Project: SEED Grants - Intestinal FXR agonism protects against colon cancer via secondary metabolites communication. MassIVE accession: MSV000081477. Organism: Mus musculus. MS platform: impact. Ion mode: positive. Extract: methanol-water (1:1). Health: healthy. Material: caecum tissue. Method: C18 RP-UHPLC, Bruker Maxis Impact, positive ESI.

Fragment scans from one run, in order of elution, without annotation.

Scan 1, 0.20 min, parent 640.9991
mzs = np.array([602.022,516.847,132.989,514.017,312.942,384.954,499.390,606.840,364.962,558.022,582.041,340.913,275.048,398.993,382.917,350.028])
intensities = np.array([1.000,0.667,0.419,0.393,0.375,0.371,0.337,0.333,0.330,0.330,0.330,0.322,0.311,0.311,0.303,0.296])

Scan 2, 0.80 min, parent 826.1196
mzs = np.array([622.029,188.070,623.030,205.095,189.076])
intensities = np.array([1.000,0.314,0.139,0.067,0.033])

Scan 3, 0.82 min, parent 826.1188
mzs = np.array([622.029,188.070,623.031,205.096,189.073])
intensities = np.array([1.000,0.281,0.107,0.085,0.043])

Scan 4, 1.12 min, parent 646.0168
mzs = np.array([644.013,646.025,622.037,335.190,324.157,448.197,436.222,439.100,350.839,510.132,631.881,394.130,428.139,466.175,287.075,512.724,391.169])
intensities = np.array([1.000,0.126,0.068,0.060,0.059,0.057,0.057,0.053,0.052,0.049,0.048,0.048,0.048,0.046,0.046,0.045,0.044])

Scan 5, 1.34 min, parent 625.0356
mzs = np.array([622.029,623.032,540.006,558.016,477.990,475.992,393.971,541.009,455.986])
intensities = np.array([1.000,0.333,0.139,0.049,0.048,0.035,0.033,0.032,0.032])

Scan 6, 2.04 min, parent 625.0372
mzs = np.array([622.029,623.032,540.007,477.990,558.016,475.993,393.971,413.977])
intensities = np.array([1.000,0.361,0.158,0.059,0.057,0.038,0.036,0.031])

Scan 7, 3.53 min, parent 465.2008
mzs = np.array([465.202,312.094,206.086,412.181,277.122,463.222,220.145,228.146,407.195,193.121,296.993,310.109,364.112,339.043,257.116,333.218,120.081,224.088])
intensities = np.array([1.000,0.102,0.077,0.065,0.060,0.059,0.058,0.058,0.053,0.052,0.052,0.051,0.051,0.051,0.050,0.049,0.048,0.048])

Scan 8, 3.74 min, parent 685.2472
mzs = np.array([622.029,685.254,623.026,458.156,459.161,641.627,540.010,181.050,114.068,386.120,206.974,549.765,546.741,377.007,211.074,129.104,167.023,528.009])
intensities = np.array([1.000,0.313,0.145,0.112,0.072,0.066,0.066,0.065,0.062,0.058,0.057,0.051,0.048,0.048,0.046,0.044,0.044,0.044])

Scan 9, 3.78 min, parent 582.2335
mzs = np.array([211.133,212.140,197.116,499.139,422.178,143.082,311.111,125.989,456.268,354.005,286.198,353.100,167.028,404.205,145.054,580.168,198.122,563.461])
intensities = np.array([1.000,0.136,0.129,0.090,0.070,0.065,0.056,0.056,0.056,0.055,0.055,0.055,0.053,0.053,0.051,0.051,0.050,0.050])

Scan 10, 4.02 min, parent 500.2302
mzs = np.array([197.118,196.114,390.118,130.061,313.110,202.111,174.021,372.098,391.102,113.038,297.023,318.149,484.323,410.130,381.125,422.218,213.116,447.669])
intensities = np.array([1.000,0.138,0.093,0.073,0.065,0.060,0.060,0.054,0.052,0.052,0.051,0.049,0.049,0.049,0.048,0.047,0.046,0.046])

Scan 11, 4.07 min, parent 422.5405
mzs = np.array([167.021,149.010,160.115,290.101,339.918,281.041,140.037,353.959,327.300,134.995,267.961,296.130,333.973,120.083,168.027,249.012,110.062,305.027])
intensities = np.array([1.000,0.824,0.824,0.782,0.765,0.724,0.688,0.647,0.635,0.629,0.629,0.612,0.612,0.588,0.588,0.588,0.577,0.577])

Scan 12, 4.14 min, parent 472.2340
mzs = np.array([183.102,184.106,182.096])
intensities = np.array([1.000,0.120,0.108])

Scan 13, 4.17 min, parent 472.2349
mzs = np.array([183.103,184.106,182.097,130.085,187.150,301.152,185.111])
intensities = np.array([1.000,0.195,0.125,0.040,0.037,0.030,0.030])

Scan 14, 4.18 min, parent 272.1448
mzs = np.array([272.143,256.111,244.110,243.098,256.141,195.024,171.028,146.907,100.938,137.100,160.123,210.054,220.885,121.041,236.161,119.080,167.074,160.081])
intensities = np.array([1.000,0.127,0.079,0.063,0.052,0.046,0.045,0.042,0.040,0.035,0.035,0.033,0.033,0.033,0.033,0.032,0.032,0.031])

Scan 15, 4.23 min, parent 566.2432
mzs = np.array([211.134,210.127,212.138,197.119,196.109,277.072])
intensities = np.array([1.000,0.129,0.120,0.048,0.045,0.030])

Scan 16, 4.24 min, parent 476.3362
mzs = np.array([183.102,184.106,185.108,182.094,159.119,183.130,414.184,180.092,148.027,324.197,109.028,343.680,154.119,177.116,342.972,166.080,197.118,332.168])
intensities = np.array([1.000,0.586,0.191,0.169,0.105,0.078,0.078,0.072,0.070,0.068,0.068,0.067,0.065,0.064,0.062,0.060,0.060,0.060])

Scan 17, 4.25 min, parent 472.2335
mzs = np.array([183.102,184.106,182.096])
intensities = np.array([1.000,0.132,0.128])

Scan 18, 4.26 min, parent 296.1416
mzs = np.array([197.118,183.102,230.153,198.122,196.113,120.079,182.098,184.103,165.071,232.129,152.070,155.082,231.152,175.074,169.093,119.077,205.011])
intensities = np.array([1.000,0.268,0.182,0.148,0.125,0.102,0.101,0.065,0.053,0.046,0.039,0.038,0.038,0.037,0.035,0.031,0.030])

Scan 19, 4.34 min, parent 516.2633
mzs = np.array([211.135,212.140,197.120,210.127,516.265,211.095])
intensities = np.array([1.000,0.151,0.137,0.132,0.069,0.042])

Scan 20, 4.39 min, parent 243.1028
mzs = np.array([227.094,226.086,228.100,133.065,123.045,105.070,107.050,93.073,103.052,99.045,153.021,210.093,217.142,181.072,96.054,149.008,108.048,157.096])
intensities = np.array([1.000,0.563,0.360,0.325,0.231,0.201,0.193,0.077,0.076,0.066,0.066,0.066,0.063,0.063,0.061,0.057,0.055,0.054])

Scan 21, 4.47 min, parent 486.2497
mzs = np.array([197.118,198.121,196.112])
intensities = np.array([1.000,0.135,0.126])

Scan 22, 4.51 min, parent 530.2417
mzs = np.array([225.112,183.102,224.103,226.114,527.291,184.106,528.314,461.122,380.145,355.198,444.717,224.137,242.007,455.680,528.428,528.373,110.090,145.103])
intensities = np.array([1.000,0.310,0.227,0.219,0.114,0.105,0.092,0.067,0.067,0.064,0.064,0.063,0.063,0.060,0.060,0.059,0.057,0.057])

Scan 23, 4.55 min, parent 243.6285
mzs = np.array([197.118,183.102,198.122,182.095,172.038,144.043,184.106,99.062,196.111,181.088,200.106,155.084,116.048,163.062,91.048,199.125])
intensities = np.array([1.000,0.764,0.175,0.169,0.157,0.135,0.130,0.068,0.068,0.066,0.059,0.050,0.049,0.045,0.036,0.034])

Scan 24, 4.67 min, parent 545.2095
mzs = np.array([527.202,543.332,429.230,411.222,545.207,447.237,528.198,509.192,393.205,465.254,491.171,529.203,448.247,412.220,394.210,430.237,510.192,409.198])
intensities = np.array([1.000,0.879,0.541,0.448,0.325,0.278,0.225,0.208,0.193,0.146,0.138,0.121,0.117,0.103,0.101,0.100,0.080,0.075])

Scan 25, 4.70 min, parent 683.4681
mzs = np.array([353.230,622.029,354.234,623.036,351.208,164.919])
intensities = np.array([1.000,0.261,0.173,0.054,0.038,0.034])

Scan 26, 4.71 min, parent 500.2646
mzs = np.array([211.133,197.118,500.264,212.137,210.127,198.121,196.112])
intensities = np.array([1.000,0.360,0.194,0.150,0.076,0.050,0.035])

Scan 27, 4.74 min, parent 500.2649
mzs = np.array([211.134,197.118,211.098,500.266,212.137,210.127,196.112,198.122])
intensities = np.array([1.000,0.673,0.205,0.148,0.125,0.121,0.105,0.075])

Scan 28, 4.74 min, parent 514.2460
mzs = np.array([225.113,183.103,413.264,226.117,224.107,184.088,182.094,414.269,197.122])
intensities = np.array([1.000,0.361,0.219,0.156,0.102,0.100,0.044,0.044,0.031])

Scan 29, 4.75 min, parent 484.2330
mzs = np.array([197.118,196.112,198.122])
intensities = np.array([1.000,0.114,0.100])

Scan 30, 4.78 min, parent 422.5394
mzs = np.array([149.010,415.976,262.158,413.983,135.100,179.152,170.033,220.119,379.205,279.982,393.973,216.101,233.121,287.039,204.063,107.087,287.944,203.908])
intensities = np.array([1.000,0.911,0.780,0.720,0.685,0.679,0.673,0.655,0.637,0.631,0.631,0.625,0.625,0.625,0.607,0.595,0.595,0.577])

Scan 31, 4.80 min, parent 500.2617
mzs = np.array([211.134,212.137,197.118,211.099,210.127,500.265,196.113])
intensities = np.array([1.000,0.157,0.118,0.074,0.062,0.059,0.038])

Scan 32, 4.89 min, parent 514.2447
mzs = np.array([225.112,511.305,226.115,184.088,512.308,183.104,211.095,224.109,173.131,185.089,201.179])
intensities = np.array([1.000,0.130,0.118,0.084,0.082,0.081,0.061,0.060,0.036,0.033,0.032])

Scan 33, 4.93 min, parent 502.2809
mzs = np.array([197.117,211.133,502.280,211.098,212.137,198.121,196.111,210.129,212.101,173.132,487.260,184.088,149.129,189.163,488.258,162.049])
intensities = np.array([1.000,0.812,0.557,0.249,0.221,0.208,0.176,0.112,0.049,0.044,0.043,0.042,0.039,0.035,0.034,0.032])

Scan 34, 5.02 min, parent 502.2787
mzs = np.array([211.134,197.117,212.137,502.277,500.269,196.115,198.121,210.127])
intensities = np.array([1.000,0.497,0.204,0.114,0.080,0.058,0.056,0.053])

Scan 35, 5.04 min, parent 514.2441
mzs = np.array([225.112,183.102,226.115,184.088,224.106,511.302,512.307,182.095,483.264,226.026,233.149,459.321,182.125,131.074])
intensities = np.array([1.000,0.313,0.155,0.128,0.118,0.112,0.044,0.036,0.036,0.035,0.035,0.033,0.032,0.031])

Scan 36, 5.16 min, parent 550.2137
mzs = np.array([277.073,196.110,195.103,276.067,279.072,461.199,197.114,375.180,278.079,177.075,197.144,301.215,279.131,438.242,300.169,328.148,475.775,422.087])
intensities = np.array([1.000,0.437,0.418,0.153,0.097,0.081,0.077,0.073,0.068,0.063,0.056,0.051,0.049,0.049,0.049,0.048,0.048,0.045])

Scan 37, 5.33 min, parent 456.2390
mzs = np.array([183.103,182.095,184.106])
intensities = np.array([1.000,0.133,0.133])

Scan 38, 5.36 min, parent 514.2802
mzs = np.array([227.128,213.113,514.280,212.106,228.133,214.115,226.123,499.259,211.099])
intensities = np.array([1.000,0.843,0.753,0.206,0.185,0.142,0.122,0.096,0.036])

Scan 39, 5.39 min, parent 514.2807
mzs = np.array([211.134,497.277,210.128,212.137,225.113,498.275,213.115,227.129,183.102])
intensities = np.array([1.000,0.265,0.140,0.116,0.113,0.083,0.059,0.047,0.037])

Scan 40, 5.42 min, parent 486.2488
mzs = np.array([213.113,214.116,274.144,198.090,212.107,146.060,164.072,256.132])
intensities = np.array([1.000,0.141,0.101,0.081,0.069,0.066,0.038,0.036])

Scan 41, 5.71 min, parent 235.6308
mzs = np.array([183.103,197.118,182.097,184.106,198.121,181.087,196.112,146.061,166.075,155.084,147.044,167.080])
intensities = np.array([1.000,0.327,0.173,0.091,0.082,0.072,0.061,0.056,0.055,0.044,0.041,0.032])

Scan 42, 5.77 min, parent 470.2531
mzs = np.array([197.118,198.122,196.111,189.164,173.131,470.256,147.116,171.115,451.316,80.949,435.246,181.089,123.115,250.255,143.088,183.103,429.224,245.123])
intensities = np.array([1.000,0.323,0.188,0.107,0.100,0.091,0.059,0.058,0.057,0.055,0.055,0.051,0.047,0.047,0.047,0.047,0.046,0.044])

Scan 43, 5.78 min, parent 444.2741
mzs = np.array([197.118,196.112,444.278,198.119,353.199,371.207,429.252,217.070,212.141,372.213,105.068,389.220,168.997,426.315,86.097,289.062,175.150,314.967])
intensities = np.array([1.000,0.404,0.393,0.185,0.160,0.110,0.096,0.072,0.070,0.069,0.066,0.064,0.062,0.060,0.057,0.056,0.054,0.050])

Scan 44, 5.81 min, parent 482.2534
mzs = np.array([211.134,197.118,482.253,212.137,196.111,210.129,198.123,467.233,276.175])
intensities = np.array([1.000,0.897,0.574,0.150,0.135,0.101,0.095,0.058,0.049])

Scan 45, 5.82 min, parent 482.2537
mzs = np.array([211.133,197.118,482.255,212.137,196.112,210.127,198.121,276.169,277.179,467.231,109.062,358.164])
intensities = np.array([1.000,0.887,0.406,0.216,0.177,0.106,0.063,0.056,0.050,0.038,0.031,0.031])

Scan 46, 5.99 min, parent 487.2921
mzs = np.array([197.118,211.133,487.291,196.111,198.121,212.138,210.126])
intensities = np.array([1.000,0.466,0.333,0.192,0.161,0.074,0.048])

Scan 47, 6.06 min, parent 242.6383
mzs = np.array([197.118,198.121,196.111,211.134,182.093,163.061])
intensities = np.array([1.000,0.158,0.150,0.094,0.072,0.046])

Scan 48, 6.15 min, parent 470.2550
mzs = np.array([183.103,184.105,182.096])
intensities = np.array([1.000,0.113,0.102])

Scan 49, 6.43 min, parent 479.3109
mzs = np.array([479.311,184.071,124.121,249.187,368.144,231.088,411.358,126.058,321.013,189.102,200.147,150.092,197.116,296.772,418.680,337.100,323.885,375.890])
intensities = np.array([1.000,0.933,0.565,0.553,0.548,0.498,0.490,0.447,0.447,0.435,0.426,0.422,0.405,0.405,0.405,0.401,0.397,0.397])

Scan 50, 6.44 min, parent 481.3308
mzs = np.array([481.333,197.123,184.071,149.096,151.981,144.081,297.015,130.036,417.111,228.870,194.961,147.106,441.246,382.677,231.120,359.081,386.988,345.331])
intensities = np.array([1.000,0.191,0.117,0.088,0.087,0.085,0.075,0.073,0.071,0.070,0.069,0.068,0.068,0.068,0.066,0.064,0.063,0.062])

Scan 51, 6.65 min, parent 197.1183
mzs = np.array([197.119,182.095,155.085,181.089,154.076,195.104,166.083,156.089,153.073,180.077,183.098,165.003,157.104,117.068,183.052,108.040,155.059,135.047])
intensities = np.array([1.000,0.326,0.307,0.229,0.185,0.128,0.104,0.086,0.076,0.074,0.055,0.053,0.040,0.039,0.039,0.036,0.035,0.035])

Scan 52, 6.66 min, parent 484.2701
mzs = np.array([197.118,198.122,196.112,183.102])
intensities = np.array([1.000,0.132,0.101,0.030])

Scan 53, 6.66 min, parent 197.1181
mzs = np.array([197.119,155.084,182.097,181.086,154.076,195.105,166.073,168.085,108.052,183.098,156.089,131.951,153.065,179.018,170.097,120.079,152.066,128.983])
intensities = np.array([1.000,0.860,0.672,0.348,0.184,0.134,0.125,0.119,0.108,0.107,0.104,0.087,0.087,0.084,0.060,0.057,0.054,0.047])

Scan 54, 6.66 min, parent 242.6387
mzs = np.array([183.102,197.118,182.094,196.112,198.118,184.107,131.048,167.078,146.060,153.069,128.048,155.083,177.076,145.056,176.069,159.067])
intensities = np.array([1.000,0.743,0.228,0.140,0.107,0.103,0.097,0.045,0.042,0.042,0.040,0.038,0.037,0.035,0.033,0.032])

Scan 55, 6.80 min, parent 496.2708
mzs = np.array([211.134,197.118,496.270,212.137,210.127,196.112,198.120])
intensities = np.array([1.000,0.378,0.213,0.146,0.119,0.066,0.063])

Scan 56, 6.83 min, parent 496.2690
mzs = np.array([211.134,197.118,496.267,212.137,210.126,196.111,198.122,277.180])
intensities = np.array([1.000,0.508,0.235,0.153,0.115,0.091,0.045,0.032])

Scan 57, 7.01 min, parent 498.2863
mzs = np.array([197.118,211.133,198.121,498.285,196.112,212.137,210.127,225.149])
intensities = np.array([1.000,0.752,0.150,0.144,0.139,0.139,0.050,0.044])

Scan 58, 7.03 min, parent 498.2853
mzs = np.array([211.134,197.118,498.285,212.137,198.121,210.128,196.111])
intensities = np.array([1.000,0.506,0.263,0.173,0.077,0.067,0.042])

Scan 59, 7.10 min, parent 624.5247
mzs = np.array([323.255,324.258,622.029])
intensities = np.array([1.000,0.218,0.137])

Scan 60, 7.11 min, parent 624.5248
mzs = np.array([323.255,622.029,324.259,540.007])
intensities = np.array([1.000,0.284,0.202,0.035])

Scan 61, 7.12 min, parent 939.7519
mzs = np.array([639.487,357.230,640.489,375.242,339.220,641.492,358.235,376.245])
intensities = np.array([1.000,0.374,0.351,0.306,0.114,0.074,0.068,0.057])

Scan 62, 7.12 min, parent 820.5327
mzs = np.array([520.267,521.269,519.262,211.133,498.287,499.289,323.256,522.276])
intensities = np.array([1.000,0.301,0.152,0.142,0.088,0.059,0.034,0.032])

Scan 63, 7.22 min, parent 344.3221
mzs = np.array([266.284,161.120,284.299,267.285,254.285,326.307,255.285,174.128,308.294,147.103,162.133,159.120,95.083,188.141,266.332,327.303,253.894,175.133])
intensities = np.array([1.000,0.401,0.329,0.310,0.304,0.247,0.197,0.169,0.100,0.088,0.079,0.076,0.070,0.067,0.066,0.065,0.064,0.060])

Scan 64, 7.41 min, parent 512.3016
mzs = np.array([211.134,197.118,512.301,212.137,198.121,210.127,239.165,196.111])
intensities = np.array([1.000,0.320,0.270,0.154,0.058,0.057,0.053,0.042])

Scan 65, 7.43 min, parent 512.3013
mzs = np.array([211.134,197.118,512.301,212.137,210.127,239.166,196.111,198.122])
intensities = np.array([1.000,0.328,0.273,0.146,0.094,0.047,0.047,0.038])

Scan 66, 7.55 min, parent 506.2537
mzs = np.array([105.070,249.112,106.073,121.065,119.049,129.053,111.046,250.116,489.233,369.175])
intensities = np.array([1.000,0.387,0.142,0.139,0.134,0.079,0.058,0.051,0.040,0.034])

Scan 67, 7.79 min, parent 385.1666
mzs = np.array([140.985,167.000,189.006,209.009,223.027,142.978,163.007,174.993,205.015,170.994,154.997,191.035,152.987,190.999,146.996,164.997,153.990,197.014])
intensities = np.array([1.000,0.696,0.621,0.457,0.411,0.398,0.364,0.364,0.340,0.315,0.299,0.288,0.287,0.282,0.280,0.269,0.256,0.255])

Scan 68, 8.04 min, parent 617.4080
mzs = np.array([353.177,335.166,337.169,211.134,339.162,352.179,203.024,354.184,267.092,181.051,189.005,336.170,334.169,211.023,333.152,540.005,351.159,269.083])
intensities = np.array([1.000,0.851,0.694,0.624,0.469,0.376,0.295,0.281,0.273,0.250,0.245,0.245,0.237,0.221,0.221,0.216,0.211,0.205])

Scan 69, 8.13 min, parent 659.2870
mzs = np.array([659.289,211.131,335.256,583.243,345.210,368.765,353.280,127.056,386.242,526.173,347.265,349.090,391.163,355.763,470.970,582.260,621.832,366.723])
intensities = np.array([1.000,0.101,0.071,0.053,0.043,0.041,0.029,0.027,0.027,0.027,0.026,0.026,0.025,0.024,0.024,0.024,0.024,0.024])

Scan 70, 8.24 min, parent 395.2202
mzs = np.array([174.990,189.005,177.004,176.986,185.011,173.012,203.021,170.993,158.993,191.002,148.963,130.999,116.975,187.025,181.052,195.067,134.994,199.027])
intensities = np.array([1.000,0.838,0.438,0.410,0.344,0.332,0.311,0.279,0.247,0.240,0.231,0.217,0.203,0.193,0.184,0.177,0.166,0.164])

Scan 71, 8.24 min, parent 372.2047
mzs = np.array([174.990,189.005,142.999,170.997,177.008,185.011,116.971,331.216,199.027,176.985,148.959,130.997,158.994,158.974,173.009,163.025,203.022,285.010])
intensities = np.array([1.000,0.540,0.370,0.306,0.246,0.224,0.224,0.217,0.211,0.208,0.201,0.193,0.168,0.153,0.146,0.143,0.142,0.134])

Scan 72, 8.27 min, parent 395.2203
mzs = np.array([174.989,189.005,185.012,116.980,173.011,148.959,170.995,191.001,158.994,199.026,177.005,203.021,176.981,191.020,130.998,156.978,181.049,267.085])
intensities = np.array([1.000,0.918,0.609,0.517,0.508,0.488,0.456,0.427,0.370,0.367,0.362,0.328,0.319,0.314,0.284,0.281,0.253,0.233])

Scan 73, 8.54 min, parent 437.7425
mzs = np.array([211.133,235.098,212.137,263.095,236.135,345.169,236.108,107.122,210.124,346.987,329.837,234.093,204.981,235.924,404.692,268.799,270.862,253.017])
intensities = np.array([1.000,0.922,0.111,0.106,0.082,0.081,0.074,0.071,0.069,0.057,0.057,0.055,0.054,0.054,0.054,0.053,0.052,0.051])

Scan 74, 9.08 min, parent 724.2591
mzs = np.array([683.233,685.230,684.233,686.234,667.207,629.166,668.234])
intensities = np.array([1.000,0.540,0.391,0.160,0.068,0.035,0.032])
